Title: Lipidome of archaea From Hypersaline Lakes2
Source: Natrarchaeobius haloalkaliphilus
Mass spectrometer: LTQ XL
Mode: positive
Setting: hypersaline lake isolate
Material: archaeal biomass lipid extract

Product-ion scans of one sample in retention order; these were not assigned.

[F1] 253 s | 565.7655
strong (>30%): 281.333 310.345
medium (5-30%): 299.370 546.603 547.598 548.638
weak (<5%): 545.474 549.564 563.610

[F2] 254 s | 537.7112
strong (>30%): 299.351 519.592
medium (5-30%): 300.351 327.406 518.594 520.636 521.525 535.566
weak (<5%): 217.194 271.256 501.707

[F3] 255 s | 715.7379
strong (>30%): 187.205 225.232 227.192 359.363 441.369 523.529 541.503 551.602 565.588 591.480 633.633 696.717 697.608 698.742

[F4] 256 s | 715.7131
strong (>30%): 187.172 225.196 227.246 317.193 359.322 441.424 541.602 551.546 565.622 591.501 633.531 697.468 698.554 715.714

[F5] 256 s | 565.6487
strong (>30%): 299.371 547.642 548.665
medium (5-30%): 545.738 546.666 549.544 563.543
weak (<5%): 263.273 279.056 307.352 527.722 529.379 531.640

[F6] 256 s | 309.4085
strong (>30%): 135.127 171.168 200.175 231.090 247.224 273.303

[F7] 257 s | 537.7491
strong (>30%): 299.314 519.605
medium (5-30%): 517.508 518.623 520.607 521.560 535.566
weak (<5%): 501.698

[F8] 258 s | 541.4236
strong (>30%): 359.384 373.336 387.396 523.628 539.591
medium (5-30%): 281.215 295.294 309.291 323.376 388.371 401.355 467.259 501.602 521.575

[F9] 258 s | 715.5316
strong (>30%): 317.304 359.341 441.496 551.554 633.663 697.621
medium (5-30%): 187.131 225.218 227.159 529.581 565.443 591.555 696.756 698.611

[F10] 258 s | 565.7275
strong (>30%): 282.349 310.380 547.537
medium (5-30%): 308.366 311.380 545.451 546.648 548.528 549.574 563.583
weak (<5%): 273.298 298.803 509.447 529.612

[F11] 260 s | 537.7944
strong (>30%): 299.337 519.486
medium (5-30%): 300.340 327.392 517.673 520.535 521.492 535.522
weak (<5%): 271.300 297.285 343.381 501.563 503.578

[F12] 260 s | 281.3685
strong (>30%): 133.246 162.253 186.305 223.108 252.358 261.561 262.370
medium (5-30%): 125.356 181.201 195.278 263.584

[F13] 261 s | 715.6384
strong (>30%): 227.223 317.336 359.268 441.486 551.559 633.576 697.604 698.655
medium (5-30%): 225.182 455.483 565.373 591.425 696.657 713.726

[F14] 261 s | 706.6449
strong (>30%): 199.241 559.561 612.589 613.570 614.585 628.727 629.615 630.686 646.484 647.535 648.522 687.651 688.626 689.584

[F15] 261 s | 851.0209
strong (>30%): 355.155 814.910 816.009
medium (5-30%): 281.166 297.244 356.287 371.216 429.143 445.127 503.139 504.081 519.110 577.067 817.041

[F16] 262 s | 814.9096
strong (>30%): 355.132
medium (5-30%): 281.135 298.992 429.199 503.183 576.867
weak (<5%): 592.974

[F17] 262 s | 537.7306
strong (>30%): 281.352 282.338
medium (5-30%): 519.619
weak (<5%): 518.870 520.665 521.530 535.532

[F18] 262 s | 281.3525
strong (>30%): 125.233 209.232 261.407 263.271
medium (5-30%): 245.377

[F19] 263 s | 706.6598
strong (>30%): 283.275 559.565 560.523 612.460 613.561 614.526 628.607 629.554 630.654 646.590 647.623 687.593 688.594 689.592

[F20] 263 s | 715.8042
strong (>30%): 187.162 225.206 227.132 317.250 359.290 551.599 697.630 698.619 713.685
medium (5-30%): 441.383 455.470 565.581 591.574 696.759

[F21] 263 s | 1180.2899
strong (>30%): 1177.022 1177.907
medium (5-30%): 291.319 328.775 598.617 607.396 637.878 832.679 890.989 946.934 948.769 1064.915 1143.578 1161.127

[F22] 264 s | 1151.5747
strong (>30%): 1112.986 1114.119 1122.858 1148.923 1149.898
medium (5-30%): 291.285 565.727 640.712 648.161 714.588 890.792 947.891 1115.001 1132.760

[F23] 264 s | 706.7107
strong (>30%): 283.322 559.398 560.496 612.505 613.506 614.630 628.615 629.631 630.630 646.405 647.540 687.689 688.655 689.576

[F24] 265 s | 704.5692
strong (>30%): 371.039 445.075 446.177 559.537 612.498 617.663 628.464 646.605 666.894 667.935 669.044 685.310 686.547 687.571

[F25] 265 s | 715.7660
strong (>30%): 187.121 225.281 227.182 317.230 359.315 523.436 541.636 551.720 697.589 713.655
medium (5-30%): 565.618 633.619 696.660 698.628

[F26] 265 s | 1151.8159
strong (>30%): 1149.009 1149.970
medium (5-30%): 291.297 349.229 407.111 537.758 540.436 772.588 888.734 890.725 948.822 1114.232 1115.220 1131.484

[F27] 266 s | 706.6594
strong (>30%): 559.465 560.653 612.609 613.664 614.627 628.670 629.721 630.643 646.568 647.580 648.596 687.683 688.655 689.526

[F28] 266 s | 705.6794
strong (>30%): 480.380 559.567 560.509 612.420 613.456 628.547 629.527 646.610 647.518 667.931 668.911 669.780 686.733 687.599

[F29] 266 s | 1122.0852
strong (>30%): 233.125 349.071 407.350 540.357 658.681 714.634 772.834 890.731 946.737 1101.641 1119.254 1120.074
medium (5-30%): 830.617 888.619

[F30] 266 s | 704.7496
strong (>30%): 445.090 446.138 559.554 612.553 628.647 646.524 666.996 667.907 668.958 686.610 687.594
medium (5-30%): 447.180 480.550 685.572

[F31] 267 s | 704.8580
strong (>30%): 445.068 446.155 559.565 612.581 628.693 646.604 667.001 667.982 668.956 669.824 687.508
medium (5-30%): 223.141 685.591 686.597

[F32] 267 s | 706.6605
strong (>30%): 559.492 560.539 612.549 613.551 614.580 628.632 629.640 630.657 646.517 647.525 669.023 687.649 688.706 689.456

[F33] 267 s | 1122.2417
strong (>30%): 349.196 560.814 830.627 832.669 890.919 946.795 1119.180 1120.040
medium (5-30%): 540.574 565.709 598.590 772.520 774.685 1004.895

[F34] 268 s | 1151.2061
strong (>30%): 348.666 465.414 714.469 830.740 832.782 890.683 946.752 948.796 1004.865 1006.867 1064.677 1113.972 1148.241 1149.271

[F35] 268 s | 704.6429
strong (>30%): 223.156 371.232 445.125 446.099 447.230 559.587 612.547 628.662 646.570 666.964 668.052 669.019 685.519 686.620

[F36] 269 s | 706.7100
strong (>30%): 480.428 559.477 560.487 612.548 613.587 614.599 628.603 629.609 630.660 646.783 669.839 687.582 688.700 689.678

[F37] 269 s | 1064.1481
strong (>30%): 233.225 291.198 407.460 465.378 656.629 714.488 830.799 890.679 1061.717
medium (5-30%): 540.499 774.591 888.695 946.857 1062.384

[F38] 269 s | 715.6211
strong (>30%): 187.142 225.185 227.271 317.325 359.346 441.542 455.360 523.503 551.630 591.507 633.617 697.555 698.659 713.637

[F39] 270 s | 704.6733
strong (>30%): 445.109 446.138 447.208 559.619 612.515 628.519 646.510 666.952 668.001 668.998 685.538
medium (5-30%): 223.093 480.486 686.603

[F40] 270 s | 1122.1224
strong (>30%): 233.266 291.293 349.063 465.409 714.721 774.737 830.706 832.654 890.826 946.752 948.885 1119.780
medium (5-30%): 658.565 772.767

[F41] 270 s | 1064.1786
strong (>30%): 233.244 407.178 465.423 890.554 1062.163
medium (5-30%): 291.142 328.747 482.498 716.804 730.568 846.786 888.725 946.819 1044.786

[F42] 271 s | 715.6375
strong (>30%): 187.128 225.152 227.206 317.264 359.260 441.373 523.353 529.608 541.587 551.606 591.623 633.511 697.617 713.679

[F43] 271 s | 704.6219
strong (>30%): 222.973 370.978 445.102 446.157 559.576 612.527 628.491 646.614 667.111 668.055 669.015 685.641
medium (5-30%): 447.184 686.600

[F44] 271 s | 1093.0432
strong (>30%): 233.126 291.153 348.998 407.013 444.934 465.235 560.914 656.834 1004.648 1090.636
medium (5-30%): 774.627 831.918 888.822 890.887

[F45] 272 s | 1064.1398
strong (>30%): 233.163 291.024 349.285 407.234 465.264 523.282 764.157 772.722 790.723 830.500 831.587 832.718 1006.759 1061.915

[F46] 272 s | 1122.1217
strong (>30%): 233.235 291.243 328.859 407.378 465.356 656.663 714.729 772.809 832.768 888.647 1004.471 1103.661 1119.208 1120.073

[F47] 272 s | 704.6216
strong (>30%): 223.131 371.242 445.223 446.181 559.544 612.495 628.410 646.666 667.048 668.004 668.937 686.542
medium (5-30%): 429.294 447.186

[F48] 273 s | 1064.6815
strong (>30%): 291.049 349.071 465.339 473.921 540.579 772.703 830.538 831.685 832.776 888.768 890.848 946.833 1061.992 1062.928

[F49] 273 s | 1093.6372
strong (>30%): 291.272 349.259 598.529 714.560 830.682 848.771 888.692 889.679 890.706 946.927 948.645 1062.745 1091.020 1091.980

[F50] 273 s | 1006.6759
strong (>30%): 233.129 291.210 349.116 407.262 465.332 561.092 714.525 772.592 832.712 888.767 890.713 946.790 1004.007 1004.738

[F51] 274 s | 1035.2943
strong (>30%): 233.105 291.196 299.796 349.196 407.375 444.771 465.265 656.580 716.362 772.711 774.566 830.691 832.626 1032.791

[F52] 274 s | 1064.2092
strong (>30%): 233.153 291.086 349.217 407.275 444.938 540.559 598.624 656.598 772.722 774.693 832.794 888.745 890.792 1061.921

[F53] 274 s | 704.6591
strong (>30%): 223.090 445.080 446.082 447.160 559.673 612.646 628.543 666.949 668.048 669.071
medium (5-30%): 371.263 646.554 685.556 686.639

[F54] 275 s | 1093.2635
strong (>30%): 233.190 291.150 349.294 407.184 465.110 598.464 716.621 774.681 888.714 889.750 890.747 946.931 948.767 1090.698

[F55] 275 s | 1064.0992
strong (>30%): 233.278 349.241 407.249 465.209 581.451 714.711 772.672 774.747 830.641 832.804 888.954 946.820 948.610 1062.423

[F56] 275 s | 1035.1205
strong (>30%): 233.204 291.251 407.287 465.208 482.461 656.554 714.701 716.692 772.766 774.660 832.811 946.835 948.928 1033.384

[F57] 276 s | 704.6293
strong (>30%): 223.044 371.102 445.151 446.157 559.569 612.544 628.641 646.524 666.932 668.006 669.077 685.293 686.632
medium (5-30%): 447.204

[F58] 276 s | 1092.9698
strong (>30%): 233.098 291.107 523.433 598.468 772.721 774.685 832.677 888.655 890.914 946.723 1064.457 1072.459 1073.622 1090.557

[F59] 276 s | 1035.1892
strong (>30%): 233.218 270.836 349.325 407.283 465.303 656.604 714.648 772.717 774.686 790.618 830.552 832.752 890.786 948.654

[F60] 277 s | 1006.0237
strong (>30%): 233.120 291.269 407.269 465.455 598.348 714.709 772.629 774.695 832.680 888.768 890.639 946.484 987.504 1003.611

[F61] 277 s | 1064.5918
strong (>30%): 233.239 291.216 328.688 349.300 407.366 465.152 474.154 540.540 598.538 656.519 774.636 830.675 946.740 1062.052

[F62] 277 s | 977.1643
strong (>30%): 233.047 262.318 291.109 349.142 407.304 503.026 531.888 540.369 598.510 772.552 830.683 939.649 946.765 974.907

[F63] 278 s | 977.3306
strong (>30%): 233.148 262.066 291.061 299.838 349.236 407.394 416.256 424.500 598.457 656.551 658.577 832.731 888.652 977.325

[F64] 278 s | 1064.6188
strong (>30%): 233.130 291.282 349.185 407.127 465.163 540.521 581.495 598.549 830.548 888.602 890.785 946.862 1004.877 1007.915

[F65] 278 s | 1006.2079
strong (>30%): 233.224 291.174 349.416 407.209 465.232 503.110 540.423 598.476 656.467 714.642 774.610 830.781 888.741 946.776

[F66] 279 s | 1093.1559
strong (>30%): 233.250 291.133 348.934 407.183 465.366 714.748 772.660 774.579 888.663 890.810 948.771 1004.757 1091.582 1093.156

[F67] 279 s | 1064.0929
strong (>30%): 233.215 291.249 349.276 407.207 540.445 598.572 735.288 772.628 774.664 831.934 888.749 890.753 948.769 1045.373

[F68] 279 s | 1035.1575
strong (>30%): 233.249 291.265 349.397 598.645 656.653 658.692 714.633 716.706 772.686 774.564 830.639 888.641 890.699 1032.957

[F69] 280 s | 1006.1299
strong (>30%): 233.162 291.004 328.783 349.357 407.133 465.457 590.145 772.779 774.678 830.760 832.773 888.736 890.786 946.822

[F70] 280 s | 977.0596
strong (>30%): 233.114 349.167 407.336 445.145 465.237 503.024 540.374 656.560 714.579 772.583 774.627 830.566 832.703 888.708

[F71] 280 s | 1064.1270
strong (>30%): 233.251 291.257 407.389 465.417 656.581 714.623 772.649 888.669 946.734 947.818 948.825 1045.452 1047.660 1061.921

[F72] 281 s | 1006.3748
strong (>30%): 233.103 291.058 349.254 407.426 465.319 523.428 714.700 716.690 774.688 830.679 832.700 888.548 946.732 987.692

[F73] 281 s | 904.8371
strong (>30%): 231.045 887.411 888.531
medium (5-30%): 233.135 289.070 291.212 347.184 349.146 405.253 407.131 465.308 523.252 867.915 902.978

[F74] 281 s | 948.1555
strong (>30%): 233.206 291.161 349.381 406.953 465.438 523.329 598.620 714.665 830.732
medium (5-30%): 299.683 540.486 553.056 774.771 929.749

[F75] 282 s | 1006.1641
strong (>30%): 233.263 328.755 407.498 523.496 540.606 598.515 656.617 658.584 714.566 716.697 772.706 830.573 832.749 888.692

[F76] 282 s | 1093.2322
strong (>30%): 241.735 349.141 465.509 598.674 656.542 658.664 714.603 772.743 788.648 830.462 832.620 888.822 890.722 946.606

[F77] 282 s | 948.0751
strong (>30%): 233.196 291.332 349.261 407.399 465.209 656.622 772.557 830.608 929.643
medium (5-30%): 531.953 672.622 714.627 832.623 945.825

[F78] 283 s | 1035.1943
strong (>30%): 233.256 349.194 407.312 482.503 598.490 656.486 714.562 772.694 830.533 832.634 888.727 890.803 946.729 1033.009

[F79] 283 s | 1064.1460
strong (>30%): 233.165 291.109 349.163 407.264 540.517 656.542 714.544 716.626 772.588 830.512 832.707 888.750 890.707 1045.540

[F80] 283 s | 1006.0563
strong (>30%): 233.170 291.124 328.781 349.096 407.249 465.132 474.323 482.461 598.461 656.468 714.630 830.681 832.737 987.418

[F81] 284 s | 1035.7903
strong (>30%): 233.284 291.072 299.708 348.968 407.376 614.684 656.509 658.517 714.361 772.543 774.663 830.583 888.657 890.648

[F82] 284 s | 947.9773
strong (>30%): 233.132 291.191 349.300 407.351 523.384 532.093 656.645 714.597 716.643 772.727 830.696 888.751 909.908 929.453

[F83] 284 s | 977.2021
strong (>30%): 232.989 291.134 349.133 407.137 531.994 540.423 598.457 619.348 714.659 716.559 772.700 774.670 830.760 888.776

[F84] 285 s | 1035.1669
strong (>30%): 233.092 291.360 349.384 473.908 482.416 598.571 656.718 714.723 716.636 772.599 774.651 830.661 888.728 890.796

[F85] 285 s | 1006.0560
strong (>30%): 233.206 291.200 349.220 444.779 465.546 482.409 540.574 598.580 619.018 714.588 772.711 987.530 988.589
medium (5-30%): 716.677

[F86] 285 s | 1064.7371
strong (>30%): 233.102 291.208 349.243 407.242 482.555 540.395 648.194 716.640 774.727 830.750 890.851 946.759 1045.866 1061.917

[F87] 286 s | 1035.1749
strong (>30%): 233.169 291.178 407.146 532.125 540.282 656.745 714.642 716.635 772.645 832.759 888.648 889.696 890.746 1004.797

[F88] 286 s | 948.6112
strong (>30%): 233.193 291.232 349.288 407.357 444.906 465.285 502.931 598.570 714.587 772.562 774.748 929.657 931.561 945.949

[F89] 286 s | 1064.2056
strong (>30%): 233.081 291.322 407.178 523.185 598.634 772.644 830.487 831.581 832.629 946.636 1045.205 1046.093 1046.980 1062.168

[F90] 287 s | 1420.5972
strong (>30%): 1418.075
medium (5-30%): 349.130 540.630 656.648 788.667 791.818 830.720 906.785 964.904 1022.734 1138.902 1179.082 1196.854 1371.110

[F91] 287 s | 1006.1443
strong (>30%): 233.198 270.810 291.094 349.379 465.467 503.379 540.465 598.486 716.511 830.784 888.727 890.862 946.762 987.472
